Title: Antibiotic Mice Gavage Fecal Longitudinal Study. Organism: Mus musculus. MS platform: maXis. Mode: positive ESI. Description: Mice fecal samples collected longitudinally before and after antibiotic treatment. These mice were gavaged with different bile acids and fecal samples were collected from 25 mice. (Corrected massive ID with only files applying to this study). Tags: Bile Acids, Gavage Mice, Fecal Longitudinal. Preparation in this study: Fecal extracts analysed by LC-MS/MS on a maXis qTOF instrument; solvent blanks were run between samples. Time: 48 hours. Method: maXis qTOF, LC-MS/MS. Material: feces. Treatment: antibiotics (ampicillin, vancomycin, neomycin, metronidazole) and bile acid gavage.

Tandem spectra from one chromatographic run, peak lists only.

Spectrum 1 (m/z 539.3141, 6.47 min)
86.097   46; 104.108   517; 105.113   20; 146.984   82; 184.071   23; 219.143   24; 333.247   50; 337.211   24; 337.269   68; 347.293   54; 439.222   21; 483.247   1000; 484.252   118; 502.330   32; 537.338   29

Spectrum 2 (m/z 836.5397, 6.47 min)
104.106   393; 105.114   38; 133.083   37; 139.078   37; 184.076   52; 214.141   35; 248.115   35; 269.137   47; 271.170   43; 285.134   48; 293.205   37; 300.190   49; 466.249   44; 483.132   43; 483.249   393; 484.256   137; 520.339   94; 542.229   44; 542.320   1000; 543.331   284; 544.230   37; 544.324   53; 563.233   37; 621.364   56

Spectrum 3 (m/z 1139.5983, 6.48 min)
104.109   60; 165.106   26; 184.070   67; 213.126   25; 387.239   25; 428.313   25; 431.349   50; 486.290   31; 503.346   29; 519.847   25; 520.339   1000; 521.341   219; 541.300   25; 542.321   166; 543.270   39; 543.321   53; 552.300   40; 693.864   26; 713.241   26

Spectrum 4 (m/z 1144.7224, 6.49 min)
104.107   42; 184.074   112; 520.277   41; 520.340   1000; 521.211   24; 521.344   332; 522.347   68; 542.315   86; 543.311   25

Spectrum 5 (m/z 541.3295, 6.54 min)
123.044   1000; 124.047   81; 137.061   73; 146.981   143; 147.045   656; 149.056   60; 161.060   182; 163.075   103; 167.069   56; 175.083   55; 189.056   142; 219.067   64; 305.244   152; 333.241   689; 334.251   137; 337.273   114; 347.296   196; 348.302   71; 358.240   55; 363.303   70; 365.273   66; 365.310   162; 385.313   57; 399.247   73; 430.277   65; 430.301   62; 483.235   127; 484.246   59

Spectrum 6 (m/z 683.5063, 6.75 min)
145.101   5; 176.092   6; 177.056   7; 187.112   5; 195.140   5; 203.147   6; 205.168   7; 229.155   6; 279.236   14; 313.232   7; 314.218   8; 393.270   7; 459.192   5; 508.266   7; 509.258   5; 542.066   5; 544.343   8; 589.403   6; 666.475   6; 668.487   6; 680.091   5; 680.500   6; 681.473   16; 683.507   1000

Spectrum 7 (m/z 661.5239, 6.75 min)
81.072   31; 107.085   49; 109.070   22; 109.101   80; 123.119   57; 135.120   61; 137.134   26; 147.118   28; 155.104   26; 163.145   27; 165.128   23; 173.124   31; 187.136   26; 193.157   27; 195.144   22; 197.153   30; 209.154   41; 243.210   74; 261.219   229; 262.224   45; 279.233   1000; 280.235   154; 297.243   199; 298.245   36; 311.259   36; 329.265   61; 482.367   26; 483.381   23

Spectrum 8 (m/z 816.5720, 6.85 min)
104.106   260; 121.068   23; 123.118   27; 136.080   46; 142.083   25; 169.105   23; 184.066   27; 229.151   33; 277.163   24; 299.100   24; 337.168   26; 351.242   25; 393.255   39; 473.225   28; 485.258   353; 486.270   124; 487.262   24; 544.333   1000; 545.338   301; 546.335   25; 813.540   61

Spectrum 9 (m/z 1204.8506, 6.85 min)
104.106   63; 184.072   28; 365.244   25; 407.368   28; 485.251   71; 515.273   25; 522.347   119; 523.349   46; 544.338   1000; 545.293   46; 545.340   294; 546.364   55; 739.177   29; 1107.571   28

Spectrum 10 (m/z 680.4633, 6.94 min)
140.051   37; 161.131   28; 174.128   31; 177.058   56; 185.121   30; 195.103   39; 225.122   29; 272.931   30; 279.230   39; 289.267   34; 293.087   43; 301.141   34; 304.285   29; 351.250   52; 353.269   32; 367.223   42; 373.230   38; 407.328   29; 421.354   32; 477.255   30; 502.349   29; 548.147   29; 622.024   38; 650.273   34; 677.448   34; 678.457   38; 680.466   1000

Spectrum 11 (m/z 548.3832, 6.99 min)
104.080   18; 104.105   72; 147.046   18; 149.097   20; 157.128   18; 165.055   16; 175.152   16; 182.083   16; 184.074   347; 185.083   16; 195.145   22; 208.002   17; 223.157   16; 382.236   21; 412.246   20; 431.151   20; 548.385   1000

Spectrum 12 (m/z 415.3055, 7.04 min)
98.984   50; 121.091   60; 133.100   65; 137.059   160; 145.104   42; 147.122   53; 150.096   41; 151.075   48; 159.113   48; 163.154   51; 166.987   54; 177.092   85; 191.108   79; 240.162   43; 245.235   46; 369.239   41; 415.305   1000

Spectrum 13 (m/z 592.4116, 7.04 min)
96.093   137; 104.099   161; 106.077   139; 107.084   137; 124.051   128; 126.057   174; 128.077   146; 133.099   241; 135.117   163; 137.063   139; 147.114   176; 165.090   157; 176.023   150; 177.055   180; 183.153   152; 199.020   333; 203.067   185; 215.111   139; 233.075   135; 236.171   161; 271.240   133; 277.072   178; 415.279   676; 416.283   235; 528.035   126; 555.351   141; 592.413   1000

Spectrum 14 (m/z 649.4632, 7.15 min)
97.061   51; 102.054   42; 104.108   39; 160.112   50; 169.056   52; 214.122   38; 243.133   39; 255.177   44; 263.137   66; 271.180   37; 279.236   59; 280.236   37; 282.278   50; 289.160   50; 299.178   54; 301.239   38; 302.241   39; 312.188   42; 335.219   75; 337.234   82; 401.334   39; 470.342   50; 471.272   46; 471.336   50; 488.251   40; 510.785   39; 616.419   39; 649.463   1000

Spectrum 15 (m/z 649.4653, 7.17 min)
96.089   47; 119.086   60; 126.134   50; 135.123   43; 151.074   66; 159.033   40; 177.092   47; 187.112   55; 211.141   40; 211.169   49; 231.132   40; 231.192   47; 233.196   50; 271.247   63; 277.067   40; 335.217   47; 341.245   40; 353.233   52; 357.254   100; 377.155   40; 383.214   40; 457.333   48; 462.229   44; 463.259   40; 469.328   41; 470.331   81; 646.422   42; 649.466   1000

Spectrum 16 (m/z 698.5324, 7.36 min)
346.208   27; 346.273   1000; 347.218   132; 347.274   218; 375.251   227; 376.249   77; 695.503   22

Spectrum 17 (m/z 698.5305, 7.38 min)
346.271   1000; 347.218   278; 347.275   225; 348.222   71; 349.237   30; 375.250   350; 376.258   82; 695.502   23

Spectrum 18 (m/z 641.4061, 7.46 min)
109.105   39; 137.097   58; 141.016   42; 143.088   44; 151.150   56; 152.118   36; 153.131   37; 157.100   42; 165.091   1000; 166.093   110; 167.095   40; 175.072   37; 179.108   47; 185.113   41; 187.079   36; 199.021   123; 199.136   35; 205.125   64; 217.026   74; 275.207   38; 341.122   74; 429.370   94; 430.369   35; 447.365   43; 465.374   84; 469.366   272; 595.316   37; 607.389   36

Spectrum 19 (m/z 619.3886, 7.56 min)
100.103   60; 109.103   66; 121.096   68; 203.178   59; 229.163   69; 245.234   67; 247.934   71; 284.183   74; 287.955   65; 289.946   117; 311.001   86; 331.955   88; 334.926   63; 339.125   60; 352.944   108; 393.972   226; 395.963   64; 415.986   61; 443.367   59; 455.987   223; 457.974   103; 475.994   118; 477.987   338; 479.008   81; 540.008   1000; 541.008   126; 558.015   367; 601.995   61

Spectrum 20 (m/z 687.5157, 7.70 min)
98.059   21; 153.089   27; 173.119   22; 213.124   43; 214.126   30; 245.227   21; 265.214   20; 278.118   27; 283.272   21; 310.174   69; 325.150   21; 331.225   34; 332.095   50; 333.171   36; 333.240   1000; 334.242   195; 377.263   305; 378.273   50; 381.138   24; 383.267   23; 426.215   24

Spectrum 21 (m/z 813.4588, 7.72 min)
109.103   33; 137.134   42; 147.100   28; 165.085   27; 175.146   27; 184.143   30; 245.229   48; 263.232   62; 264.239   30; 295.036   28; 337.274   214; 338.269   51; 367.129   35; 375.264   46; 377.265   1000; 378.266   233; 379.270   43; 386.153   27; 387.159   89; 393.262   63; 399.123   27; 413.175   108; 414.186   28; 429.171   29; 443.184   27; 445.152   26; 490.156   26; 705.415   28

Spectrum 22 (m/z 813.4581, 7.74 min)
109.102   69; 137.095   37; 147.117   34; 184.074   50; 210.093   39; 245.223   48; 263.239   38; 264.241   63; 273.022   35; 306.282   38; 308.160   37; 308.232   38; 337.271   214; 338.269   80; 377.211   85; 377.265   1000; 378.271   187; 379.266   40; 387.161   119; 393.241   61; 397.062   44; 411.267   45; 413.185   109; 415.120   38; 417.132   39; 443.186   36; 444.181   36; 459.314   38

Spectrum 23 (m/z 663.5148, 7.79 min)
121.067   52; 121.102   44; 135.114   54; 151.149   55; 177.057   57; 179.194   58; 204.047   51; 217.047   44; 251.155   54; 297.240   52; 306.278   49; 307.180   51; 308.242   49; 309.238   143; 377.268   1000; 378.267   272; 379.265   106; 405.264   51; 489.352   71; 661.461   180

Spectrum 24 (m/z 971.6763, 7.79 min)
87.059   56; 199.021   1000; 200.023   128; 249.103   51; 307.166   64; 376.305   60; 377.263   365; 378.266   99; 383.208   55; 417.208   48; 499.173   88; 538.380   53; 617.407   376; 618.322   68; 618.399   232; 619.346   71; 968.697   48

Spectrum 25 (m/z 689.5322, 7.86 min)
331.228   85; 332.230   75; 335.255   218; 336.259   45; 377.267   1000; 378.272   207; 379.266   45

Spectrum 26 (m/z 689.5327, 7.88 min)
107.087   20; 331.225   71; 332.224   65; 333.236   42; 335.255   362; 336.259   141; 375.187   23; 375.260   29; 377.266   1000; 378.269   186; 379.288   29

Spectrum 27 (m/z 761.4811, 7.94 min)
107.083   24; 113.102   23; 117.082   25; 134.092   21; 139.109   23; 147.102   22; 173.118   26; 173.137   27; 184.070   74; 196.121   23; 235.097   23; 238.218   21; 279.226   23; 310.168   26; 331.155   26; 396.340   24; 398.209   27; 403.282   37; 405.284   27; 431.194   23; 451.241   26; 618.425   24; 664.410   43; 665.453   26; 717.461   25; 718.457   21; 744.468   26; 761.477   1000

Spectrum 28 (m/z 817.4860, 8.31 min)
89.060   56; 94.068   40; 125.000   43; 133.087   77; 155.105   39; 157.156   40; 159.135   39; 198.142   56; 200.006   42; 244.201   39; 262.043   38; 265.158   37; 339.290   56; 353.078   44; 379.284   1000; 380.278   193; 385.202   43; 386.234   38; 389.187   88; 390.175   71; 415.192   123; 416.180   39; 445.030   40; 445.204   155; 457.323   69; 465.327   42; 643.445   43; 814.540   51

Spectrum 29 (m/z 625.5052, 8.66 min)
135.116   27; 147.107   21; 172.055   21; 199.101   24; 237.165   25; 250.911   21; 251.166   22; 279.231   68; 287.952   27; 289.946   60; 331.960   24; 375.292   24; 411.991   26; 413.976   42; 415.971   33; 421.344   29; 455.357   21; 475.985   32; 477.989   54; 478.989   24; 540.015   135; 541.010   41; 542.020   28; 558.014   52; 621.916   26; 622.029   1000; 623.030   352; 623.407   22

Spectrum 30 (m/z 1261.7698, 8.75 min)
186.076   127; 204.087   122; 366.141   1000; 367.146   160; 572.551   57; 583.453   61; 686.855   55

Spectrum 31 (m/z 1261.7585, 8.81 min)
186.075   58; 204.088   166; 206.094   35; 366.139   1000; 367.141   149; 368.147   51; 572.524   29

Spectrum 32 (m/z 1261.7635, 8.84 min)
204.088   159; 366.139   1000; 367.146   105; 368.137   32; 572.477   22; 572.546   29

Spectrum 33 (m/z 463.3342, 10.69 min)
239.082   250; 251.047   70; 251.079   1000; 252.084   210; 322.167   75; 350.193   122; 351.200   267; 364.205   62; 463.337   52

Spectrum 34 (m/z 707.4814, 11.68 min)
84.086   27; 303.229   31; 337.270   28; 345.017   28; 359.255   80; 551.322   48; 579.481   28; 607.389   32; 639.396   59; 639.497   1000; 640.375   31; 640.430   41; 640.496   347; 641.502   105; 642.517   32; 663.462   61

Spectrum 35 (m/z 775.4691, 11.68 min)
90.976   152; 157.993   44; 158.957   59; 176.069   91; 303.235   43; 359.263   68; 389.211   59; 639.497   1000; 639.648   56; 640.502   584; 641.500   154

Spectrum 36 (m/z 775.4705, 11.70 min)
115.083   54; 158.966   72; 337.272   51; 359.271   52; 639.437   102; 639.491   1000; 640.380   63; 640.495   317; 641.507   178

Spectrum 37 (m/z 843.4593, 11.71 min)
90.976   134; 140.066   44; 158.966   486; 161.001   44; 170.026   48; 226.951   1000; 227.954   48; 228.954   70; 408.018   48; 639.411   47; 639.500   116

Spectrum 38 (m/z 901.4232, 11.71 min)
216.920   1000; 218.921   201; 226.958   106; 238.120   70; 284.909   68; 513.347   49; 639.505   108; 640.505   121; 649.131   41; 685.397   59

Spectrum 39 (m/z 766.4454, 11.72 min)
101.072   691; 102.074   51; 157.103   44; 208.884   44; 233.173   55; 259.113   38; 290.952   45; 325.219   48; 359.259   59; 447.309   60; 467.300   48; 488.325   42; 563.360   42; 563.403   52; 564.898   40; 629.503   40; 639.498   1000; 640.394   39; 640.503   429; 641.489   122; 679.456   52; 737.486   57; 764.523   106; 764.857   58

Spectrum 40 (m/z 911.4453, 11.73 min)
124.088   90; 150.992   50; 158.965   271; 175.033   45; 226.950   1000; 227.956   51; 247.167   231; 294.935   253; 639.496   94; 641.498   90; 685.435   55; 707.362   39

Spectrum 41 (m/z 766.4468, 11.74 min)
101.071   627; 102.072   102; 148.983   51; 158.970   99; 215.147   80; 218.917   55; 226.954   107; 227.967   74; 267.180   103; 273.182   57; 303.225   80; 359.254   76; 380.766   58; 447.286   85; 487.315   62; 496.251   60; 639.404   50; 639.497   1000; 640.497   329; 641.505   124; 737.508   53

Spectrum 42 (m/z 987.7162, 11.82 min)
117.092   64; 157.122   165; 175.138   188; 233.173   118; 321.232   70; 326.376   1000; 327.379   70; 390.251   54; 425.308   62; 685.437   73

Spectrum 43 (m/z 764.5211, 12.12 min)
90.976   135; 101.071   403; 117.093   174; 129.984   136; 158.963   181; 162.049   151; 186.123   251; 216.924   417; 226.951   1000; 244.169   260; 270.964   96; 273.186   200; 294.947   92; 298.021   138; 352.885   223; 354.887   125; 362.925   260; 389.239   181; 409.261   106; 420.888   132; 422.876   187; 430.915   117; 438.297   93; 447.298   125; 559.519   93; 639.494   93; 762.578   108; 764.522   109

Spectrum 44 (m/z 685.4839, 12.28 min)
99.079   215; 117.093   720; 175.131   567; 177.119   241; 186.126   1000; 209.133   232; 215.154   400; 233.177   470; 247.828   469; 273.186   429; 302.206   325; 331.213   411; 342.212   257; 351.226   260; 380.245   542; 389.254   535; 400.268   262; 409.267   571; 409.770   296; 438.289   551; 438.787   510; 447.294   664; 467.308   562; 467.816   300; 505.334   384; 563.383   643; 621.417   329; 679.451   382

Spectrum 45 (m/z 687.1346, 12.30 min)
97.066   37; 99.081   34; 117.090   56; 157.105   71; 186.125   167; 215.145   71; 233.173   81; 244.165   112; 247.830   38; 267.178   51; 273.184   60; 302.206   68; 351.226   54; 371.241   48; 380.242   56; 389.248   66; 409.261   59; 438.288   71; 447.282   62; 467.299   102; 496.347   37; 505.330   37; 563.380   49; 603.411   36; 621.419   42; 679.458   70; 685.425   109; 687.136   1000

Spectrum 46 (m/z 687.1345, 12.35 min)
117.093   66; 157.120   80; 175.133   57; 177.118   81; 186.124   214; 215.139   67; 228.817   88; 233.175   83; 244.164   114; 273.185   148; 313.197   69; 342.219   55; 351.211   51; 371.238   63; 380.240   56; 389.249   90; 409.267   86; 438.289   144; 447.292   82; 448.304   63; 467.304   82; 496.329   74; 505.332   129; 563.373   77; 621.417   75; 679.448   126; 685.433   107; 687.132   1000

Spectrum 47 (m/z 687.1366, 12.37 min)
117.091   29; 157.122   34; 177.121   31; 186.125   67; 215.146   43; 233.175   38; 244.166   31; 247.828   37; 248.163   38; 273.187   47; 313.207   33; 331.207   35; 380.256   33; 389.253   70; 409.270   89; 409.775   33; 438.291   60; 447.294   45; 467.310   48; 496.329   41; 496.833   54; 503.316   40; 505.329   42; 563.376   33; 621.419   33; 679.453   28; 685.431   46; 687.137   1000

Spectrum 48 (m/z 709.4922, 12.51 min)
162.993   48; 294.012   48; 304.237   53; 305.235   61; 339.223   47; 624.964   50; 637.583   57; 641.445   117; 641.511   1000; 642.523   437; 643.518   135

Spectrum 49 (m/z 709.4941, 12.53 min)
132.991   39; 218.188   30; 303.232   46; 311.010   32; 339.277   48; 340.292   39; 361.269   55; 530.985   35; 621.324   34; 641.512   1000; 642.455   91; 642.515   231; 643.515   103

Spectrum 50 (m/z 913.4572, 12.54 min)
158.962   306; 226.950   1000; 227.920   57; 294.908   47; 294.946   120; 384.333   46; 641.508   82

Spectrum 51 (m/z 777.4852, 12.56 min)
108.086   49; 117.093   66; 156.987   76; 157.126   49; 158.964   127; 173.116   57; 313.712   76; 380.757   56; 390.264   54; 505.331   49; 526.862   51; 641.507   1000; 642.517   642; 643.516   154

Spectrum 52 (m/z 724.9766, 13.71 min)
184.998   51; 210.974   54; 227.101   51; 266.910   55; 304.816   54; 391.237   51; 413.168   50; 476.779   56; 515.822   65; 554.068   52; 582.020   102; 602.011   49; 622.022   118; 628.124   50; 634.586   56; 663.939   51; 668.567   58; 681.883   51; 681.959   103; 683.935   140; 683.971   159; 684.465   55; 685.945   90; 701.961   1000; 702.957   122; 703.963   250; 711.962   216; 713.955   141

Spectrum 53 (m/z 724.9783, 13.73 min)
115.088   56; 121.967   67; 122.094   56; 200.943   53; 218.009   52; 280.885   51; 280.940   61; 525.716   53; 548.673   90; 557.901   52; 559.224   61; 560.257   57; 578.822   51; 582.016   63; 602.034   74; 637.945   70; 681.955   121; 683.880   62; 683.954   321; 684.951   66; 685.920   58; 701.961   1000; 702.962   126; 703.960   304; 711.952   236; 713.976   152; 718.602   60; 724.984   75
